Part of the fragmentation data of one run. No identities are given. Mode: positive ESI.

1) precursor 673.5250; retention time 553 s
```text
358.3388 : 3
638.6180 : 19
641.6344 : 100
664.4485 : 2
664.6488 : 80
```

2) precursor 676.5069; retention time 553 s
```text
281.2828 : 2
360.3509 : 42
361.3547 : 44
639.5911 : 6
640.6288 : 18
641.6307 : 100
642.6917 : 10
643.0928 : 16
643.2925 : 21
643.4811 : 19
643.6724 : 13
643.8870 : 3
659.6426 : 10
664.6500 : 3
```

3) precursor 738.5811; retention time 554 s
```text
680.6118 : 3
681.6267 : 100
683.6324 : 90
738.5732 : 18
```

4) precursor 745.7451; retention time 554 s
```text
88.1119 : 10
680.6111 : 4
680.6339 : 6
681.6255 : 96
683.6322 : 100
738.5781 : 30
745.7378 : 13
```

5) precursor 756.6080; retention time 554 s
```text
337.2390 : 4
355.2512 : 13
373.2619 : 3
397.2951 : 1
415.3010 : 1
680.6186 : 6
681.6209 : 53
683.6315 : 48
696.5828 : 29
738.4960 : 1
738.5839 : 14
745.7405 : 10
756.6069 : 100
```

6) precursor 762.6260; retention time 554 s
```text
355.2525 : 16
373.2613 : 4
680.6194 : 100
681.6262 : 22
683.6290 : 21
696.5859 : 30
702.6071 : 6
738.5834 : 6
745.7424 : 5
756.6094 : 74
762.6221 : 57
```

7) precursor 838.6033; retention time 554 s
```text
343.2589 : 3
355.2501 : 3
419.2426 : 2
680.6218 : 100
681.6235 : 8
683.6334 : 8
696.5842 : 11
702.5975 : 5
738.5814 : 3
745.7206 : 2
756.6052 : 34
762.6223 : 43
778.5874 : 21
838.6102 : 16
```

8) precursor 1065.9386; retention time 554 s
```text
391.2819 : 24
419.2463 : 6
640.6238 : 9
675.6624 : 5
680.6223 : 100
681.6332 : 8
683.6273 : 8
696.5871 : 11
702.6105 : 5
756.6082 : 35
762.6281 : 38
778.5823 : 57
838.6218 : 28
1065.9335 : 4
```

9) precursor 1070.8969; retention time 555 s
```text
391.2824 : 24
413.2662 : 52
640.6325 : 15
675.6634 : 6
680.6205 : 100
681.6346 : 5
683.6282 : 5
696.5869 : 7
756.6100 : 17
762.6294 : 23
778.5859 : 38
838.6135 : 15
1065.9603 : 6
1070.9053 : 58
```

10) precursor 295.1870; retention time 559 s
```text
116.0741 : 20
127.0861 : 22
149.0224 : 57
161.0979 : 56
162.0998 : 100
175.1131 : 41
179.1081 : 24
204.1059 : 38
221.1157 : 33
222.1272 : 46
235.1613 : 29
277.2098 : 27
278.1703 : 46
278.1873 : 22
```

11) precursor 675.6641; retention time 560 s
```text
360.3521 : 15
640.6287 : 100
675.6661 : 11
```

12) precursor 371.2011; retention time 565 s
```text
59.0631 : 17
147.0649 : 3
181.0515 : 3
219.0508 : 3
279.0983 : 16
301.1418 : 93
321.3055 : 2
337.2050 : 7
349.2170 : 4
366.1919 : 4
366.2173 : 2
366.2623 : 100
366.3002 : 7
371.1968 : 5
```

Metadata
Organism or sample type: Mus musculus
Run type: standard
Material: lipid standards
Method: QTOF positive mode
Data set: Metabolomics Workbench ST000681 - GNPS - Retinal tissue knockout to study efflux of cholesterol (AGCA1/G1 double KO - TY and LysM cre)
Keywords: Metabolomics Workbench, ST000681, MS analysis
